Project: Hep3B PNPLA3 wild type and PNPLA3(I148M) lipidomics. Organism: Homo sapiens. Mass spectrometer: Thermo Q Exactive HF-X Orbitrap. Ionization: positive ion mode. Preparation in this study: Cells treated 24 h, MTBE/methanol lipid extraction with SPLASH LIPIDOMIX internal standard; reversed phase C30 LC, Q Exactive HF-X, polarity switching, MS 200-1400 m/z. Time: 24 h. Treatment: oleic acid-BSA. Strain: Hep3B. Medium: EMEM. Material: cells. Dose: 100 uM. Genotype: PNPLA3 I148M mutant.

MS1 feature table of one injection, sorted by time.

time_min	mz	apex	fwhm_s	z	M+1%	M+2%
0.81	240.1802	8.6e5	16	-	-	-
0.88	261.1305	6.8e6	6	1	10	1
0.88	226.9512	1.8e6	5	-	-	-
0.88	305.1567	1.2e6	7	1	12	-
0.88	277.1045	6.8e5	6	-	-	-
0.88	258.1098	6.5e5	7	-	-	-
0.88	300.2013	6.4e5	15	-	-	-
0.89	239.1486	2.3e6	13	-	-	-
0.89	256.1751	1.4e6	12	1	11	-
0.89	414.3362	1.4e6	7	1	27	-
0.89	275.1461	1.2e6	7	-	-	-
0.89	245.0993	1.1e6	7	-	-	-
0.91	244.1330	1.8e6	8	-	-	-
0.91	231.1201	8.5e5	7	-	-	-
0.91	213.1095	8.2e5	6	-	-	-
0.91	245.1359	6.0e5	8	-	-	-
0.91	201.1095	5.7e5	7	-	-	-
0.92	215.1252	5.2e6	7	1	10	-
0.92	212.1490	8.4e5	13	1	9	-
0.94	353.2217	1.1e6	7	1	31	-
0.94	284.1178	8.0e5	8	1	24	-
0.94	271.1512	7.9e5	9	-	-	-
0.94	243.1200	6.3e5	6	-	-	-
0.96	273.1669	6.6e6	7	1	14	-
0.96	398.3412	6.4e6	8	1	29	4
0.96	257.1356	4.0e6	7	1	11	-
0.96	251.1850	1.8e6	9	1	13	-
0.96	233.0782	1.6e6	7	1	10	-
0.96	225.1384	1.3e6	9	1	20	-
0.96	331.2084	1.1e6	6	-	-	-
0.96	267.1565	6.6e5	9	-	-	-
0.96	252.1802	6.0e5	9	-	-	-
0.96	431.0943	6.0e5	5	-	-	-
0.97	299.1097	8.3e6	7	1	14	2
0.97	229.1408	3.1e6	7	1	11	-
0.97	277.1279	2.1e6	8	1	12	-
0.97	254.1360	1.8e6	7	1	13	-
0.97	207.1589	1.6e6	10	-	-	-
0.97	294.1543	1.3e6	10	-	-	-
0.97	224.1854	1.1e6	10	-	-	-
0.97	232.1541	8.5e5	9	-	-	-
0.97	252.2166	7.0e5	10	-	-	-
0.97	378.3336	6.7e5	9	1	22	-
0.99	315.1774	7.4e5	8	-	-	-
0.99	315.0835	5.7e5	9	-	-	-
1.00	261.1094	5.6e6	8	1	15	-
1.04	306.2899	9.8e5	8	1	20	-
1.04	429.1903	6.2e5	8	1	35	-
1.04	232.1905	6.1e5	8	-	-	-
1.04	280.2117	5.5e5	10	-	-	-
1.05	322.1856	3.0e6	8	1	13	-
1.05	228.1956	1.2e6	9	-	-	-
1.05	273.0906	9.5e5	8	1	23	-
1.05	228.1381	9.3e5	8	-	-	-
1.05	259.1227	9.2e5	8	-	-	-
1.05	504.2762	8.6e5	11	-	-	-
1.05	239.1275	5.9e5	8	-	-	-
1.07	317.1357	9.7e5	9	1	20	-
1.08	357.9556	7.8e6	8	1	14	57
1.08	570.9297	3.7e6	6	1	25	69
1.08	323.1461	6.0e5	9	-	-	-
1.10	343.2086	1.3e6	9	1	17	13
1.10	340.2113	9.0e5	9	1	19	-
1.10	208.0393	6.5e5	313	-	-	-
1.11	338.2531	2.7e6	8	1	19	-
1.11	318.1907	1.8e6	9	1	15	-
1.11	446.2530	1.3e6	10	1	34	-
1.11	503.3106	1.1e6	8	1	34	-
1.11	321.2267	1.0e6	8	-	-	-
1.13	453.1668	7.7e6	10	1	30	8
1.13	488.2638	5.5e6	10	1	35	-
1.13	488.2996	3.4e6	10	1	34	5
1.13	294.2271	1.5e6	9	-	-	-
1.13	322.2583	1.5e6	7	1	18	-
1.13	544.3627	1.2e6	10	1	36	-
1.13	366.2845	9.9e5	9	1	25	-
1.13	277.2005	7.9e5	8	-	-	-
1.13	346.2222	6.7e5	9	-	-	-
1.13	338.1956	6.2e5	10	-	-	-
1.14	281.1380	3.8e6	10	1	18	-
1.14	474.2844	3.6e6	10	1	28	5
1.14	299.1825	2.4e6	9	1	13	-
1.14	514.3158	1.6e6	11	1	40	-
1.14	846.4404	5.9e5	8	-	-	-
1.14	297.1328	5.5e5	10	-	-	-
1.16	473.2639	8.4e5	10	1	31	-
1.17	249.2057	7.7e5	7	-	-	-
1.17	851.3971	6.4e5	6	1	40	-
1.19	332.1487	2.4e6	8	1	21	-
1.19	315.1218	1.1e6	9	1	17	-
1.21	337.1041	7.8e6	8	1	20	3
1.21	274.2738	3.5e6	284	-	-	-
1.21	360.1799	3.1e6	8	1	21	-
1.21	230.1901	1.1e6	5	1	16	-
1.21	353.0780	6.7e5	8	-	-	-
1.24	343.2950	2.2e6	8	1	22	-
1.24	240.2319	9.4e5	7	1	12	-
1.25	288.2893	3.0e6	9	1	18	-
1.27	313.3209	6.5e6	9	1	20	-
1.27	236.1432	6.7e5	5	1	21	-
1.29	272.2581	6.8e5	10	1	21	-
1.30	214.2528	7.6e5	7	1	13	-
1.33	502.3372	7.1e5	13	1	28	-
1.40	304.2996	8.5e6	11	1	24	2
1.40	306.2636	5.1e6	8	1	17	2
1.40	250.1588	3.4e6	5	1	20	-
1.40	289.2371	5.9e5	8	1	18	-
1.41	388.2114	5.2e6	10	1	26	4
1.43	233.1105	1.3e6	8	1	17	-
1.46	433.1773	6.3e5	11	-	-	-
1.48	474.3058	1.5e6	16	-	-	-
1.48	479.2610	1.4e6	14	1	29	-
1.49	360.1801	3.2e6	10	1	21	4
1.49	288.2530	2.4e6	10	1	19	-
1.49	343.1537	2.0e6	10	1	24	4
1.49	381.1095	9.0e5	10	1	22	-
1.49	387.1910	7.3e5	10	1	23	-
1.51	312.2294	1.3e6	10	1	15	-
1.51	470.3682	5.5e5	13	1	26	-
1.53	311.2091	7.1e5	10	1	14	-
1.53	426.3420	6.2e5	12	-	-	-
1.54	264.1744	5.5e6	6	1	21	2
1.54	310.1797	8.9e5	11	1	25	-
1.54	232.1119	6.0e5	7	1	18	-
1.54	244.2269	5.7e5	9	1	12	-
1.54	382.3161	5.6e5	12	1	17	-
1.56	298.2737	1.4e6	7	1	20	-
1.56	280.2632	1.2e6	7	1	19	-
1.56	291.2314	8.0e5	13	1	22	-
1.57	267.1717	6.6e6	10	1	14	2
1.59	324.2166	3.1e6	12	1	18	2
1.59	298.3466	7.0e5	10	1	16	-
1.59	316.3207	6.1e5	12	1	20	-
1.59	323.1962	5.8e5	12	-	-	-
1.61	301.1407	7.3e6	11	1	18	2
1.61	342.1672	1.8e6	11	1	24	-
1.61	229.6741	9.6e5	233	-	-	-
1.62	371.3263	7.0e5	9	1	21	-
1.64	317.1146	1.9e6	11	1	19	-
1.64	209.0807	6.6e5	11	1	13	-
1.65	579.2924	1.3e6	11	1	34	-
1.69	268.2632	5.6e5	12	1	19	-
1.73	468.3081	1.1e6	9	1	26	6
1.78	568.3393	6.2e5	10	1	32	8
1.80	468.3890	9.6e5	48	1	26	-
1.80	732.5462	6.5e5	72	-	-	-
1.81	512.4154	1.4e6	47	1	30	5
1.81	526.2924	6.6e5	7	1	31	-
1.83	556.4414	1.3e6	52	-	-	-
1.88	544.3393	1.2e6	14	1	33	6
1.91	332.3307	2.1e6	12	1	25	-
1.92	494.3237	3.8e6	10	1	26	-
1.92	502.2923	1.0e6	8	1	25	8
2.05	520.3393	7.2e5	19	1	33	-
2.08	590.4258	5.5e5	16	1	35	-
2.10	482.3239	1.6e6	9	1	29	5
2.10	316.2843	9.2e5	12	1	19	-
2.10	546.3998	6.1e5	15	1	32	8
2.11	746.5615	9.1e5	110	-	-	-
2.13	326.3778	1.4e6	14	1	24	-
2.13	502.3734	6.4e5	15	1	28	-
2.16	458.3471	5.7e5	14	1	30	-
2.18	330.3363	9.2e5	11	1	23	-
2.19	790.5880	5.6e5	72	-	-	-
2.22	339.2891	8.9e5	9	1	23	-
2.25	302.3050	1.7e6	9	1	20	-
2.33	316.2632	6.7e5	10	1	20	-
2.43	438.3785	1.2e6	37	1	27	-
2.43	402.3580	6.9e5	6	1	26	-
2.46	482.4047	1.8e6	62	1	30	-
2.46	688.5200	1.1e6	55	1	40	9
2.47	394.3524	7.7e5	29	1	21	-
2.49	400.3417	4.2e6	8	1	30	4
2.49	644.4938	1.7e6	18	1	35	8
2.49	350.3260	9.1e5	20	1	21	-
2.52	600.4676	2.3e6	18	1	33	8
2.52	311.2554	8.5e5	19	1	20	-
2.55	556.4414	3.0e6	16	1	32	7
2.58	518.3214	3.4e6	9	1	26	-
2.58	429.2607	7.1e5	8	1	36	-
2.60	512.4153	3.4e6	15	1	30	5
2.63	454.2923	3.8e6	6	1	25	4
2.63	468.3890	3.5e6	14	1	27	5
2.63	760.5781	6.1e5	55	1	47	-
2.66	584.4727	1.4e6	101	1	38	-
2.66	407.3361	6.3e5	13	1	28	-
2.67	424.3627	2.5e6	14	1	26	63
2.67	540.4466	1.5e6	95	1	32	10
2.67	628.4989	1.4e6	81	1	34	-
2.67	716.5511	8.6e5	52	1	41	-
2.69	246.2426	6.1e5	235	-	-	-
2.71	469.3131	2.9e6	14	1	28	-
2.71	363.3100	1.2e6	14	1	21	-
2.71	492.3891	1.0e6	9	1	32	-
2.71	368.3519	5.8e5	8	1	34	-
2.71	297.2402	5.5e5	14	-	-	-
2.72	551.3806	7.1e6	8	1	29	6
2.72	380.3366	1.9e6	14	1	23	-
2.72	672.5249	1.1e6	72	1	38	11
2.74	544.3368	2.1e6	8	1	31	-
2.74	567.3550	5.6e5	9	1	32	-
2.75	529.4355	8.9e5	9	-	-	-
2.75	509.3338	8.2e5	6	1	19	-
2.75	275.2773	6.2e5	239	-	-	-
2.76	336.3104	6.7e5	13	1	22	-
2.78	486.3456	9.0e5	7	-	-	-
2.80	480.3082	8.0e6	8	1	27	4
2.80	360.3620	1.1e6	12	1	21	-
2.83	529.3607	9.3e5	11	1	33	13
2.92	654.3316	1.3e6	10	1	35	10
2.92	637.3050	1.2e6	9	1	39	7
2.94	376.2632	1.1e6	11	1	32	-
3.04	480.3448	2.2e6	12	1	25	-
3.12	335.2214	8.5e5	12	1	26	-
3.12	357.2034	7.8e5	12	1	27	-
3.16	482.3607	1.6e6	13	1	30	5
3.18	408.2929	2.4e6	10	1	27	5
3.20	470.2147	6.8e5	10	1	29	47
3.21	510.3554	5.5e6	12	1	28	5
3.29	358.3677	9.4e5	12	1	26	-
3.32	508.3763	6.0e5	13	1	26	-
3.45	554.1758	1.5e6	8	1	44	32
3.45	371.1011	8.5e5	8	1	31	17
3.67	382.3102	1.8e6	10	1	30	-
3.67	650.4387	1.7e6	31	1	39	9
3.68	430.3889	1.1e6	7	1	26	-
3.68	716.5515	9.7e5	24	-	-	-
3.73	672.5252	1.4e6	24	1	43	10
3.80	628.4991	2.0e6	22	1	35	9
3.81	353.2660	6.3e5	7	1	19	-
3.83	428.3729	1.0e6	10	1	27	-
3.86	584.4730	3.0e6	19	1	38	8
3.89	352.2454	6.0e5	29	-	-	-
3.92	540.4468	3.6e6	18	1	32	6
3.99	496.4204	3.6e6	16	1	29	5
4.01	546.3524	8.0e6	11	1	29	6
4.01	562.3262	6.4e5	10	1	36	-
4.03	676.4542	3.1e6	21	1	40	9
4.03	520.8768	6.0e5	9	-	-	-
4.03	527.8995	6.0e5	9	-	-	-
4.04	379.2814	4.6e6	14	1	24	3
4.04	738.6049	1.1e6	6	1	45	11
4.04	357.2994	8.4e5	6	1	21	-
4.04	339.2890	8.2e5	6	1	22	-
4.04	524.4071	7.3e5	11	-	-	-
4.04	735.5744	6.8e5	7	1	40	-
4.04	265.2522	6.2e5	7	1	26	-
4.06	452.3941	2.4e6	16	1	28	-
4.06	743.5600	1.7e6	7	1	53	13
4.06	504.3058	1.0e6	7	1	22	-
4.06	761.5722	6.9e5	8	1	45	-
4.06	341.3049	6.3e5	8	1	27	-
4.06	538.4436	5.5e5	12	1	24	-
4.09	550.3863	6.3e6	12	1	33	6
4.14	408.3680	1.8e6	14	1	24	-
4.14	391.3412	8.9e5	13	1	24	-
4.17	508.3396	1.0e6	8	1	31	-
4.22	364.3418	8.4e5	12	1	21	-
4.52	430.3638	1.8e6	13	1	23	4
4.52	228.1958	9.2e5	14	1	15	-
4.52	226.1801	8.3e5	13	1	14	-
4.52	408.3082	8.0e5	14	1	26	-
4.52	538.3866	7.4e5	14	-	-	-
4.52	431.3843	7.2e5	13	1	25	-
4.72	508.3761	8.0e5	18	-	-	-
4.80	466.3290	5.8e5	8	1	25	-
4.90	628.1944	1.9e6	7	1	54	41
4.90	367.2816	7.7e5	12	1	25	-
4.96	538.3865	1.6e6	13	1	32	6
4.96	510.3917	9.6e5	16	-	-	-
4.99	430.3637	1.0e6	13	1	25	-
4.99	228.1957	9.3e5	13	1	14	-
5.13	745.6562	4.1e6	21	1	40	-
5.21	760.5817	1.7e6	4	1	44	-
5.21	496.3396	7.8e5	5	-	-	-
5.21	786.6004	7.0e5	4	1	39	-
5.24	747.6800	9.6e5	15	1	27	-
5.24	429.2102	6.9e5	6	1	25	-
5.30	284.2946	1.7e6	12	1	20	-
5.36	902.8167	1.6e6	5	1	64	-
5.36	876.8009	1.2e6	4	1	59	27
5.41	393.2973	6.2e5	38	1	31	-
5.47	723.6006	5.1e6	28	1	49	12
5.48	746.6584	1.7e6	13	1	19	-
5.48	739.5733	1.4e6	12	1	54	22
5.48	704.6321	9.2e5	30	1	23	-
5.48	352.2455	5.9e5	21	1	22	-
5.53	684.6115	7.5e5	32	1	35	-
5.55	746.6716	1.6e6	4	1	55	13
5.56	725.6871	7.9e5	11	-	-	-
5.61	436.3414	7.0e6	18	1	29	-
5.61	435.3212	5.1e6	19	-	-	-
5.61	450.3571	1.9e6	19	-	-	-
5.64	465.3400	8.3e5	17	-	-	-
5.72	438.3185	6.1e5	15	1	40	-
5.72	490.3885	6.0e5	17	-	-	-
5.73	464.3365	2.8e6	16	-	-	-
5.73	391.3074	5.7e5	12	-	-	-
5.73	413.2334	5.7e5	14	-	-	-
5.75	819.5160	5.5e6	14	1	55	23
5.75	393.5550	6.1e5	8	-	-	-
5.75	389.0316	5.7e5	8	-	-	-
5.76	209.0806	4.1e6	13	1	12	-
5.76	279.1587	3.5e6	13	1	20	-
5.76	520.4357	1.3e6	16	1	39	-
5.76	408.3104	9.5e5	12	1	31	-
5.76	251.1275	7.1e5	12	-	-	-
5.78	422.3255	5.7e5	17	1	45	-
5.78	787.5684	5.7e5	14	1	48	-
5.80	464.3731	9.3e5	18	1	39	-
5.81	436.3246	1.5e6	18	-	-	-
5.81	451.3609	5.7e5	18	-	-	-
5.92	393.2975	1.5e6	9	1	27	-
6.02	578.4177	1.2e6	15	1	31	-
6.03	552.4021	1.3e6	16	1	36	6
6.06	536.3706	8.0e5	8	1	35	-
6.14	718.6456	1.2e6	30	-	-	-
6.17	747.6772	9.2e5	28	-	-	-
6.18	683.6079	1.7e6	30	1	50	-
6.18	760.6917	5.8e5	21	1	70	19
6.20	723.6005	7.3e6	18	1	50	13
6.20	665.5974	2.0e6	27	1	49	15
6.20	759.6717	6.6e5	14	1	35	-
6.21	745.6561	7.7e6	25	1	42	-
6.21	658.5096	2.0e6	281	-	-	-
6.21	725.6873	1.7e6	22	1	48	14
6.21	699.6031	1.5e6	19	1	55	-
6.21	739.5734	1.1e6	19	1	48	17
6.21	527.4344	7.5e5	185	-	-	-
6.21	719.6485	6.4e5	20	1	26	-
6.23	614.4834	2.3e6	307	-	-	-
6.23	926.6877	7.3e5	7	2	119	-
6.27	683.6565	1.2e6	21	-	-	-
6.27	367.3357	9.0e5	8	1	31	-
6.35	401.3409	8.3e5	8	1	29	-
6.38	386.3412	1.0e6	8	1	31	-
6.38	955.7084	6.5e5	7	2	97	-
6.38	643.1502	5.7e5	7	3	109	-
6.40	702.2133	2.6e6	6	1	69	51
6.40	729.2240	7.9e5	5	1	65	49
6.43	338.3414	3.2e6	10	1	24	3
6.49	745.6560	8.2e6	41	-	-	-
6.49	570.4573	2.6e6	272	1	38	-
6.49	526.4310	2.6e6	262	-	-	-
6.49	699.6031	1.8e6	78	-	-	-
6.49	702.5361	1.4e6	283	-	-	-
6.49	759.6717	9.2e5	41	-	-	-
6.50	724.6037	4.2e6	54	-	-	-
6.50	739.5733	1.2e6	40	-	-	-
6.54	615.4868	8.2e5	277	-	-	-
6.54	703.5397	6.7e5	63	1	22	-
6.54	662.4973	6.0e5	7	3	111	-
6.54	984.7294	5.8e5	7	2	122	-
6.54	743.6402	5.5e5	38	-	-	-
6.55	790.5881	7.4e5	62	-	-	-
6.57	723.6005	8.2e6	54	-	-	-
6.57	703.6276	5.2e6	54	-	-	-
6.57	746.6622	3.4e6	40	-	-	-
6.57	725.6871	1.8e6	33	1	42	-
6.57	482.4048	1.8e6	333	-	-	-
6.57	725.6074	1.0e6	53	-	-	-
6.57	740.5786	6.3e5	38	-	-	-
6.58	700.6064	9.0e5	75	-	-	-
6.58	721.5840	5.7e5	38	-	-	-
6.60	364.3568	1.9e6	9	1	23	-
6.65	704.6330	1.6e6	52	-	-	-
6.68	681.8446	6.0e5	7	3	127	-
6.74	395.3129	1.7e6	8	1	24	-
6.76	494.3600	1.1e6	7	1	34	-
6.82	701.1920	5.6e5	7	3	119	-
6.85	364.3569	1.6e6	10	1	26	-
6.89	538.4231	6.0e5	16	1	37	-
6.91	457.2711	1.2e6	36	1	31	7
6.91	463.3531	1.2e6	27	1	29	6
7.01	859.6052	7.9e5	20	1	52	-
7.07	441.2972	4.4e6	35	1	29	-
7.09	419.3152	4.6e6	27	1	27	4
7.09	464.3733	1.2e6	31	1	36	-
7.09	747.6772	1.2e6	51	-	-	-
7.09	482.3238	8.2e5	38	1	34	-
7.09	760.6921	7.6e5	49	-	-	-
7.09	730.6529	6.8e5	35	1	32	-
7.13	718.6456	1.8e6	53	1	48	-
7.13	729.6498	1.3e6	34	-	-	-
7.15	665.5973	2.7e6	51	1	49	-
7.15	683.6079	2.3e6	54	1	50	-
7.15	312.3258	1.3e6	8	1	22	-
7.15	352.2455	6.6e5	9	1	19	-
7.19	746.6657	2.6e6	12	-	-	-
7.27	338.3414	2.2e6	11	1	24	-
7.27	470.4200	8.6e5	12	1	36	-
7.27	492.4022	8.6e5	11	1	30	-
7.27	360.3232	7.7e5	11	1	24	-
7.35	647.5119	5.8e5	12	1	40	-
7.39	297.2786	1.7e6	7	1	21	-
7.42	344.2945	1.6e6	7	1	24	-
7.42	776.2317	1.3e6	6	-	-	-
7.44	777.2325	1.0e6	6	1	77	32
7.44	803.2423	6.2e5	6	1	62	50
7.48	884.5429	3.3e6	6	1	59	17
